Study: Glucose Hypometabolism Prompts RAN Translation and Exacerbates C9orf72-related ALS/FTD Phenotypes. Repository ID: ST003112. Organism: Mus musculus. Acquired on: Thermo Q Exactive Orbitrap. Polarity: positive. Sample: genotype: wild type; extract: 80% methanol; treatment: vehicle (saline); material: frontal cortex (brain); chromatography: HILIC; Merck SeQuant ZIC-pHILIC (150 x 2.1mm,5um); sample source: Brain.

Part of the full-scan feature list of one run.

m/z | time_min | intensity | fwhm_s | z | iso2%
194.102 | 10.63 | 6.7e4 | 17 | - | -
316.149 | 10.63 | 6.3e4 | 10 | - | -
144.138 | 10.63 | 6.1e4 | 10 | - | -
204.122 | 10.63 | 5.7e4 | 8 | - | -
106.045 | 10.63 | 5.5e4 | 6 | - | -
100.112 | 10.63 | 4.5e4 | 11 | - | -
157.096 | 10.63 | 4.5e4 | 14 | - | -
192.065 | 10.63 | 4.4e4 | 8 | - | -
150.054 | 10.63 | 4.3e4 | 10 | - | -
610.181 | 10.63 | 4.2e4 | 19 | - | -
95.060 | 10.65 | 4.7e5 | 157 | 1 | -
170.092 | 10.65 | 4.6e5 | 30 | - | -
157.073 | 10.65 | 3.0e5 | 12 | - | -
241.118 | 10.65 | 2.8e5 | 10 | - | -
318.176 | 10.65 | 1.1e5 | 10 | - | -
298.096 | 10.65 | 1.1e5 | 17 | - | -
241.226 | 10.65 | 9.8e4 | 28 | - | -
172.115 | 10.65 | 9.5e4 | 14 | - | -
456.183 | 10.65 | 7.4e4 | 8 | - | -
233.148 | 10.65 | 6.4e4 | 7 | - | -
206.077 | 10.65 | 6.3e4 | 14 | - | -
94.052 | 10.65 | 5.7e4 | 11 | - | -
228.195 | 10.65 | 5.1e4 | 7 | - | -
262.140 | 10.65 | 5.0e4 | 11 | - | -
537.220 | 10.65 | 4.6e4 | 6 | - | -
194.057 | 10.65 | 3.6e4 | 11 | - | -
224.102 | 10.67 | 5.4e5 | 8 | 1 | -
112.086 | 10.67 | 4.7e5 | 26 | - | -
452.215 | 10.67 | 3.9e5 | 8 | 1 | -
132.082 | 10.67 | 2.5e5 | 11 | - | -
194.117 | 10.67 | 2.3e5 | 61 | - | -
175.107 | 10.67 | 2.0e5 | 30 | - | -
164.091 | 10.67 | 1.8e5 | 12 | - | -
122.096 | 10.67 | 1.8e5 | 57 | - | -
263.110 | 10.67 | 1.7e5 | 6 | - | -
207.123 | 10.67 | 1.4e5 | 31 | - | -
198.084 | 10.67 | 1.4e5 | 6 | - | -
268.103 | 10.67 | 1.4e5 | 23 | - | -
350.100 | 10.67 | 1.2e5 | 10 | - | -
389.176 | 10.67 | 1.1e5 | 10 | - | -
106.053 | 10.67 | 1.0e5 | 5 | - | -
260.134 | 10.67 | 7.5e4 | 6 | - | -
303.050 | 10.67 | 7.4e4 | 5 | - | -
144.065 | 10.67 | 7.0e4 | 10 | - | -
210.112 | 10.67 | 6.9e4 | 7 | - | -
270.107 | 10.67 | 6.9e4 | 8 | - | -
107.046 | 10.67 | 6.5e4 | 7 | - | -
143.081 | 10.67 | 6.2e4 | 8 | - | -
139.050 | 10.67 | 5.8e4 | 19 | - | -
172.132 | 10.67 | 5.0e4 | 6 | - | -
193.143 | 10.67 | 4.3e4 | 6 | - | -
127.050 | 10.67 | 4.2e4 | 16 | - | -
180.112 | 10.67 | 4.1e4 | 6 | - | -
138.066 | 10.67 | 4.0e4 | 19 | - | -
349.116 | 10.69 | 4.7e5 | 28 | - | -
106.086 | 10.69 | 4.6e5 | 27 | - | -
88.039 | 10.69 | 3.2e5 | 10 | - | -
563.124 | 10.69 | 2.4e5 | 10 | - | -
252.107 | 10.69 | 2.3e5 | 8 | - | -
113.070 | 10.69 | 1.6e5 | 16 | - | -
200.102 | 10.69 | 1.1e5 | 6 | - | -
320.090 | 10.69 | 9.4e4 | 6 | - | -
370.170 | 10.69 | 8.6e4 | 7 | - | -
190.107 | 10.69 | 7.5e4 | 13 | - | -
205.060 | 10.69 | 7.4e4 | 10 | - | -
400.243 | 10.69 | 6.4e4 | 5 | - | -
169.097 | 10.69 | 6.0e4 | 16 | - | -
536.163 | 10.69 | 5.5e4 | 13 | - | -
161.091 | 10.69 | 5.5e4 | 14 | - | -
372.082 | 10.69 | 2.8e4 | 5 | - | -
199.180 | 10.71 | 1.0e5 | 16 | - | -
177.099 | 10.71 | 9.6e4 | 5 | - | -
239.138 | 10.71 | 8.8e4 | 12 | - | -
425.042 | 10.71 | 8.5e4 | 19 | - | -
432.152 | 10.71 | 8.5e4 | 15 | - | -
504.022 | 10.71 | 8.2e4 | 4 | - | -
114.055 | 10.71 | 8.1e4 | 28 | - | -
164.073 | 10.71 | 7.5e4 | 5 | - | -
97.027 | 10.71 | 7.1e4 | 6 | - | -
121.068 | 10.71 | 6.3e4 | 5 | - | -
356.155 | 10.71 | 5.7e4 | 5 | - | -
424.194 | 10.73 | 4.8e5 | 8 | 1 | -
399.128 | 10.73 | 2.7e5 | 7 | - | -
309.128 | 10.73 | 2.3e5 | 13 | - | -
194.084 | 10.73 | 2.2e5 | 36 | - | -
184.036 | 10.73 | 1.9e5 | 12 | - | -
717.111 | 10.73 | 1.6e5 | 12 | - | -
100.075 | 10.73 | 1.6e5 | 33 | - | -
588.190 | 10.73 | 1.6e5 | 11 | - | -
259.113 | 10.73 | 1.4e5 | 7 | - | -
138.054 | 10.73 | 9.3e4 | 7 | - | -
168.122 | 10.73 | 8.7e4 | 13 | - | -
715.060 | 10.75 | 1.7e5 | 4 | - | -
84.063 | 10.75 | 1.7e5 | 54 | - | -
713.063 | 10.75 | 1.6e5 | 6 | - | -
711.066 | 10.75 | 1.3e5 | 7 | - | -
141.065 | 10.75 | 1.0e5 | 10 | - | -
318.201 | 10.75 | 1.0e5 | 8 | - | -
98.983 | 10.77 | 3.3e5 | 8 | - | -
315.141 | 10.77 | 1.5e5 | 12 | - | -
325.105 | 10.77 | 1.3e5 | 9 | - | -
71.072 | 10.77 | 4.5e4 | 11 | - | -
395.159 | 10.79 | 5.8e5 | 15 | - | -
427.104 | 10.79 | 5.4e5 | 13 | 1 | -
166.026 | 10.79 | 4.8e5 | 13 | - | -
187.080 | 10.79 | 2.7e5 | 12 | - | -
374.065 | 10.79 | 1.4e5 | 7 | - | -
371.054 | 10.79 | 1.3e5 | 11 | - | -
128.045 | 10.79 | 4.6e4 | 13 | - | -
348.086 | 10.81 | 5.7e5 | 13 | - | -
97.027 | 10.81 | 1.8e5 | 7 | - | -
553.116 | 10.81 | 1.4e5 | 13 | - | -
386.025 | 10.81 | 5.8e4 | 13 | - | -
140.010 | 10.83 | 3.0e5 | 13 | - | -
86.096 | 10.83 | 2.4e5 | 29 | - | -
77.235 | 10.83 | 6.9e4 | 8 | - | -
80.973 | 10.83 | 6.3e4 | 13 | - | -
77.234 | 10.83 | 3.4e4 | 9 | - | -
184.047 | 10.85 | 5.8e5 | 11 | - | -
98.983 | 10.85 | 3.3e5 | 8 | - | -
878.195 | 10.85 | 3.0e5 | 8 | 1 | -
87.016 | 10.85 | 2.6e5 | 13 | - | -
452.042 | 10.85 | 1.9e5 | 14 | - | -
159.112 | 10.85 | 1.3e5 | 23 | - | -
120.080 | 10.85 | 4.9e4 | 15 | - | -
161.091 | 10.85 | 4.6e4 | 13 | - | -
541.146 | 10.87 | 1.1e5 | 13 | - | -
251.068 | 10.89 | 5.7e5 | 11 | - | -
194.048 | 10.89 | 3.6e5 | 18 | - | -
339.107 | 10.89 | 3.1e5 | 8 | - | -
137.064 | 10.89 | 1.6e5 | 7 | - | -
138.054 | 10.89 | 6.2e4 | 15 | - | -
122.026 | 10.89 | 4.2e4 | 8 | - | -
185.164 | 10.91 | 1.2e5 | 19 | - | -
396.162 | 10.91 | 8.0e4 | 14 | - | -
184.126 | 10.91 | 6.3e4 | 8 | - | -
137.070 | 10.93 | 1.9e5 | 4 | - | -
288.074 | 10.93 | 8.6e4 | 8 | - | -
127.086 | 10.93 | 8.2e4 | 6 | - | -
131.081 | 10.93 | 7.0e4 | 19 | - | -
156.041 | 10.95 | 4.0e5 | 11 | - | -
336.138 | 10.95 | 3.1e5 | 11 | - | -
340.027 | 10.95 | 3.0e5 | 20 | - | -
218.113 | 10.95 | 1.9e5 | 25 | - | -
190.107 | 10.95 | 1.3e5 | 13 | - | -
389.343 | 10.95 | 1.1e5 | 17 | - | -
132.081 | 10.95 | 1.0e5 | 13 | - | -
144.065 | 10.95 | 8.1e4 | 14 | - | -
152.070 | 10.95 | 7.2e4 | 11 | - | -
141.065 | 10.95 | 6.3e4 | 15 | - | -
290.079 | 10.97 | 5.8e5 | 17 | 1 | -
175.082 | 10.97 | 4.4e5 | 12 | - | -
219.097 | 10.97 | 3.5e5 | 13 | - | -
215.102 | 10.97 | 3.4e5 | 11 | - | -
233.125 | 10.97 | 1.4e5 | 8 | - | -
108.080 | 10.97 | 1.3e5 | 5 | - | -
677.133 | 10.97 | 9.6e4 | 7 | - | -
172.152 | 10.97 | 6.9e4 | 13 | - | -
97.076 | 10.97 | 6.4e4 | 19 | - | -
412.111 | 10.97 | 6.4e4 | 7 | - | -
84.043 | 10.99 | 2.4e5 | 7 | - | -
233.112 | 10.99 | 2.3e5 | 11 | - | -
962.232 | 10.99 | 1.1e5 | 6 | - | -
198.075 | 10.99 | 8.1e4 | 7 | - | -
167.081 | 10.99 | 6.8e4 | 14 | - | -
155.081 | 10.99 | 6.1e4 | 13 | - | -
116.016 | 10.99 | 3.5e4 | 14 | - | -
123.091 | 10.99 | 2.7e4 | 12 | - | -
308.119 | 11.01 | 2.2e5 | 7 | - | -
132.071 | 11.01 | 1.0e5 | 12 | - | -
270.099 | 11.01 | 8.8e4 | 9 | - | -
798.235 | 11.01 | 8.0e4 | 10 | - | -
172.169 | 11.01 | 6.3e4 | 7 | - | -
150.112 | 11.01 | 6.2e4 | 8 | - | -
165.113 | 11.01 | 6.1e4 | 12 | - | -
139.050 | 11.01 | 5.8e4 | 13 | - | -
77.021 | 11.03 | 3.1e5 | 14 | - | -
162.021 | 11.03 | 3.1e5 | 8 | - | -
185.070 | 11.03 | 3.0e5 | 8 | - | -
291.064 | 11.03 | 2.2e5 | 14 | - | -
76.021 | 11.03 | 2.0e5 | 11 | - | -
245.058 | 11.03 | 1.9e5 | 12 | - | -
513.137 | 11.03 | 1.6e5 | 17 | - | -
239.138 | 11.03 | 1.1e5 | 12 | - | -
168.122 | 11.03 | 1.0e5 | 9 | - | -
146.081 | 11.03 | 8.9e4 | 13 | - | -
199.180 | 11.03 | 8.5e4 | 10 | - | -
198.167 | 11.03 | 6.7e4 | 7 | - | -
320.090 | 11.03 | 6.3e4 | 9 | - | -
149.080 | 11.03 | 6.3e4 | 11 | - | -
155.117 | 11.03 | 6.1e4 | 11 | - | -
128.081 | 11.03 | 2.7e4 | 6 | - | -
100.021 | 11.03 | 2.7e4 | 8 | - | -
388.340 | 11.05 | 4.0e5 | 440 | - | -
366.143 | 11.05 | 1.4e5 | 12 | - | -
490.224 | 11.05 | 7.6e4 | 9 | - | -
158.080 | 11.05 | 7.5e4 | 14 | - | -
76.020 | 11.05 | 6.8e4 | 13 | - | -
302.133 | 11.05 | 6.1e4 | 7 | - | -
186.184 | 11.05 | 6.1e4 | 6 | - | -
386.066 | 11.05 | 6.0e4 | 8 | - | -
77.272 | 11.05 | 3.6e4 | 11 | - | -
150.055 | 11.05 | 2.8e4 | 8 | - | -
102.054 | 11.07 | 3.7e5 | 5 | - | -
922.255 | 11.07 | 1.5e5 | 8 | 1 | -
222.054 | 11.07 | 1.3e5 | 18 | - | -
90.091 | 11.07 | 1.1e5 | 19 | - | -
405.197 | 11.07 | 1.1e5 | 8 | - | -
142.031 | 11.07 | 9.9e4 | 11 | - | -
143.081 | 11.07 | 6.6e4 | 4 | - | -
186.123 | 11.07 | 5.7e4 | 11 | - | -
76.075 | 11.09 | 2.4e5 | 13 | - | -
181.162 | 11.09 | 8.7e4 | 17 | - | -
120.101 | 11.09 | 7.7e4 | 13 | - | -
133.105 | 11.09 | 7.0e4 | 12 | - | -
72.081 | 11.09 | 6.9e4 | 8 | - | -
259.113 | 11.09 | 6.9e4 | 17 | - | -
185.114 | 11.09 | 6.8e4 | 4 | - | -
238.091 | 11.09 | 6.0e4 | 7 | - | -
146.165 | 11.09 | 5.9e4 | 5 | - | -
536.163 | 11.09 | 5.2e4 | 14 | - | -
637.154 | 11.11 | 4.7e5 | 14 | 1 | 14
162.021 | 11.11 | 2.4e5 | 5 | - | -
175.071 | 11.11 | 2.0e5 | 9 | - | -
175.107 | 11.11 | 1.6e5 | 14 | - | -
335.062 | 11.11 | 1.4e5 | 11 | - | -
126.102 | 11.11 | 6.6e4 | 5 | - | -
138.091 | 11.11 | 6.4e4 | 6 | - | -
168.065 | 11.11 | 4.9e4 | 13 | - | -
257.148 | 11.11 | 3.0e4 | 7 | - | -
247.093 | 11.13 | 2.8e5 | 29 | - | -
290.170 | 11.13 | 1.3e5 | 6 | - | -
384.148 | 11.15 | 1.6e5 | 9 | - | -
206.151 | 11.15 | 1.0e5 | 12 | - | -
88.112 | 11.15 | 4.6e4 | 11 | - | -
130.044 | 11.17 | 4.4e5 | 7 | - | -
74.096 | 11.17 | 3.5e5 | 20 | - | -
148.044 | 11.17 | 3.3e5 | 16 | - | -
295.112 | 11.19 | 5.2e5 | 13 | - | -
249.107 | 11.19 | 1.8e5 | 13 | - | -
130.058 | 11.19 | 1.6e5 | 5 | - | -
659.134 | 11.19 | 1.2e5 | 6 | - | -
214.098 | 11.19 | 4.9e4 | 11 | - | -
125.071 | 11.20 | 3.9e5 | 45 | - | -
282.117 | 11.20 | 2.2e5 | 9 | - | -
345.104 | 11.20 | 1.7e5 | 13 | - | -
170.042 | 11.22 | 3.0e5 | 12 | - | -
232.081 | 11.22 | 1.3e5 | 13 | - | -
479.129 | 11.22 | 1.1e5 | 11 | - | -
75.031 | 11.22 | 7.8e4 | 9 | - | -
110.060 | 11.22 | 6.4e4 | 19 | - | -
112.039 | 11.22 | 5.4e4 | 8 | - | -
82.065 | 11.22 | 4.8e4 | 15 | - | -
94.052 | 11.22 | 3.6e4 | 144 | - | -
90.055 | 11.24 | 4.8e5 | 245 | - | -
85.028 | 11.24 | 2.1e5 | 7 | - | -
103.062 | 11.24 | 8.2e4 | 11 | - | -
245.058 | 11.24 | 5.4e4 | 21 | - | -
130.044 | 11.26 | 5.7e5 | 11 | - | -
158.096 | 11.26 | 2.4e5 | 33 | - | -
192.023 | 11.26 | 2.3e5 | 13 | - | -
333.059 | 11.26 | 7.6e4 | 13 | - | -
296.116 | 11.26 | 7.1e4 | 9 | - | -
204.086 | 11.28 | 3.9e5 | 12 | - | -
279.154 | 11.28 | 3.4e5 | 22 | - | -
347.227 | 11.28 | 3.0e5 | 12 | - | -
226.037 | 11.28 | 1.5e5 | 20 | - | -
80.049 | 11.28 | 1.2e5 | 28 | - | -
352.053 | 11.28 | 1.1e5 | 24 | - | -
117.102 | 11.28 | 1.0e5 | 15 | - | -
383.038 | 11.28 | 9.9e4 | 9 | - | -
97.039 | 11.28 | 4.9e4 | 33 | - | -
511.095 | 11.30 | 4.1e5 | 9 | - | -
451.165 | 11.30 | 2.9e5 | 11 | - | -
351.138 | 11.30 | 9.3e4 | 7 | - | -
394.148 | 11.30 | 9.0e4 | 14 | - | -
112.087 | 11.32 | 3.6e5 | 80 | - | -
326.094 | 11.32 | 2.2e5 | 8 | - | -
229.227 | 11.32 | 2.0e5 | 477 | - | -
202.122 | 11.32 | 1.2e5 | 26 | - | -
175.107 | 11.32 | 9.6e4 | 5 | - | -
194.048 | 11.32 | 7.9e4 | 8 | - | -
359.147 | 11.34 | 2.9e5 | 21 | 1 | -
213.141 | 11.34 | 2.0e5 | 303 | - | -
306.128 | 11.34 | 1.5e5 | 11 | - | -
98.060 | 11.34 | 1.1e5 | 12 | - | -
297.107 | 11.34 | 7.9e4 | 12 | - | -
126.102 | 11.34 | 3.1e4 | 12 | - | -
185.091 | 11.36 | 2.9e5 | 9 | - | -
166.097 | 11.36 | 1.1e5 | 38 | - | -
108.080 | 11.36 | 1.0e5 | 8 | - | -
790.100 | 11.36 | 9.2e4 | 9 | - | -
274.068 | 11.36 | 8.7e4 | 9 | - | -
141.065 | 11.36 | 8.3e4 | 376 | - | -
291.154 | 11.36 | 6.9e4 | 6 | - | -
309.128 | 11.36 | 6.4e4 | 17 | - | -
465.163 | 11.36 | 4.0e4 | 5 | - | -
219.995 | 11.36 | 3.9e4 | 6 | - | -
329.155 | 11.36 | 3.0e4 | 5 | - | -
318.201 | 11.38 | 3.4e5 | 8 | 1 | -
148.040 | 11.38 | 1.9e5 | 12 | - | -
84.063 | 11.38 | 1.6e5 | 132 | - | -
460.192 | 11.38 | 1.3e5 | 13 | - | -
559.092 | 11.38 | 1.2e5 | 13 | - | -
115.094 | 11.38 | 1.2e5 | 373 | - | -
133.105 | 11.38 | 9.5e4 | 6 | - | -
102.091 | 11.38 | 8.9e4 | 12 | - | -
345.083 | 11.38 | 7.2e4 | 9 | - | -
292.113 | 11.38 | 5.4e4 | 8 | - | -
102.056 | 11.38 | 5.0e4 | 9 | - | -
431.071 | 11.40 | 1.2e5 | 8 | - | -
178.008 | 11.40 | 1.1e5 | 8 | - | -
218.113 | 11.40 | 1.1e5 | 18 | - | -
138.091 | 11.40 | 7.7e4 | 13 | - | -
136.021 | 11.40 | 7.7e4 | 6 | - | -
134.081 | 11.40 | 6.2e4 | 53 | - | -
102.066 | 11.40 | 6.1e4 | 6 | - | -
206.047 | 11.40 | 5.9e4 | 7 | - | -
135.055 | 11.40 | 4.1e4 | 300 | - | -
323.100 | 11.42 | 2.1e5 | 24 | - | -
232.139 | 11.42 | 1.8e5 | 9 | - | -
114.127 | 11.42 | 9.6e4 | 314 | - | -
152.070 | 11.42 | 8.1e4 | 8 | - | -
440.131 | 11.42 | 7.7e4 | 13 | - | -
263.049 | 11.42 | 7.3e4 | 15 | - | -
204.133 | 11.42 | 6.8e4 | 11 | - | -
314.073 | 11.42 | 6.7e4 | 11 | - | -
194.102 | 11.42 | 6.6e4 | 9 | - | -
298.100 | 11.44 | 3.9e5 | 11 | 1 | -
273.118 | 11.44 | 2.6e5 | 13 | - | -
345.139 | 11.44 | 1.7e5 | 18 | - | -
308.075 | 11.44 | 1.7e5 | 25 | - | -
115.050 | 11.44 | 1.4e5 | 11 | - | -
247.047 | 11.44 | 1.4e5 | 9 | - | -
201.086 | 11.44 | 1.3e5 | 7 | - | -
281.097 | 11.44 | 1.2e5 | 9 | - | -
214.098 | 11.44 | 1.2e5 | 23 | - | -
426.045 | 11.44 | 8.1e4 | 6 | - | -
291.063 | 11.44 | 6.8e4 | 12 | - | -
306.940 | 11.44 | 6.8e4 | 5 | - | -
291.129 | 11.44 | 6.7e4 | 6 | - | -
186.184 | 11.44 | 6.5e4 | 9 | - | -
365.111 | 11.44 | 3.6e4 | 11 | - | -
275.134 | 11.46 | 1.3e5 | 13 | - | -
259.091 | 11.46 | 1.1e5 | 9 | - | -
84.080 | 11.46 | 8.8e4 | 6 | - | -
308.066 | 11.46 | 8.7e4 | 20 | - | -
126.066 | 11.46 | 7.5e4 | 11 | - | -
122.060 | 11.46 | 5.0e4 | 101 | - | -
342.139 | 11.46 | 2.9e4 | 7 | - | -
111.055 | 11.48 | 2.2e5 | 30 | - | -
176.074 | 11.48 | 1.4e5 | 11 | - | -
267.081 | 11.48 | 1.1e5 | 7 | - | -
241.226 | 11.48 | 1.0e5 | 366 | - | -
156.026 | 11.48 | 5.8e4 | 7 | - | -
323.029 | 11.48 | 5.7e4 | 5 | - | -
70.029 | 11.48 | 3.8e4 | 7 | - | -
190.976 | 11.48 | 3.6e4 | 11 | - | -
375.149 | 11.48 | 3.3e4 | 12 | - | -
277.115 | 11.50 | 2.6e5 | 11 | - | -
297.033 | 11.50 | 2.6e5 | 7 | - | -
308.108 | 11.50 | 2.0e5 | 20 | - | -
112.999 | 11.50 | 2.0e5 | 11 | - | -
198.096 | 11.50 | 2.0e5 | 12 | - | -
184.064 | 11.50 | 1.9e5 | 11 | - | -
134.051 | 11.50 | 1.8e5 | 11 | - | -
184.081 | 11.50 | 1.4e5 | 13 | - | -
168.065 | 11.50 | 9.8e4 | 21 | - | -
150.054 | 11.50 | 9.1e4 | 8 | - | -
502.155 | 11.50 | 8.8e4 | 6 | - | -
332.155 | 11.50 | 7.3e4 | 12 | - | -
536.163 | 11.50 | 6.0e4 | 9 | - | -
391.100 | 11.50 | 6.0e4 | 5 | - | -
264.046 | 11.50 | 3.3e4 | 17 | - | -
76.021 | 11.50 | 2.9e4 | 14 | - | -
234.146 | 11.52 | 3.9e5 | 9 | - | -
306.074 | 11.52 | 3.9e5 | 25 | - | -
105.042 | 11.52 | 3.8e5 | 32 | - | -
422.104 | 11.52 | 3.0e5 | 8 | - | -
288.118 | 11.52 | 2.7e5 | 11 | - | -
151.086 | 11.52 | 1.7e5 | 18 | - | -
241.030 | 11.52 | 1.6e5 | 13 | - | -
444.235 | 11.52 | 1.0e5 | 15 | - | -
328.124 | 11.52 | 1.0e5 | 15 | - | -
380.128 | 11.52 | 7.9e4 | 6 | - | -
84.080 | 11.52 | 7.3e4 | 9 | - | -
162.021 | 11.52 | 6.9e4 | 18 | - | -
333.139 | 11.52 | 5.9e4 | 7 | - | -
130.061 | 11.52 | 5.6e4 | 48 | - | -
166.026 | 11.52 | 5.4e4 | 8 | - | -
184.058 | 11.52 | 4.8e4 | 13 | - | -
74.096 | 11.54 | 4.6e5 | 376 | - | -
285.118 | 11.54 | 4.4e5 | 13 | - | -
233.076 | 11.54 | 3.6e5 | 9 | - | -
203.052 | 11.54 | 2.9e5 | 9 | - | -
244.078 | 11.54 | 2.3e5 | 8 | - | -
255.058 | 11.54 | 2.0e5 | 8 | - | -
184.065 | 11.54 | 1.7e5 | 14 | - | -
242.062 | 11.54 | 1.4e5 | 11 | - | -
177.032 | 11.54 | 1.3e5 | 20 | - | -
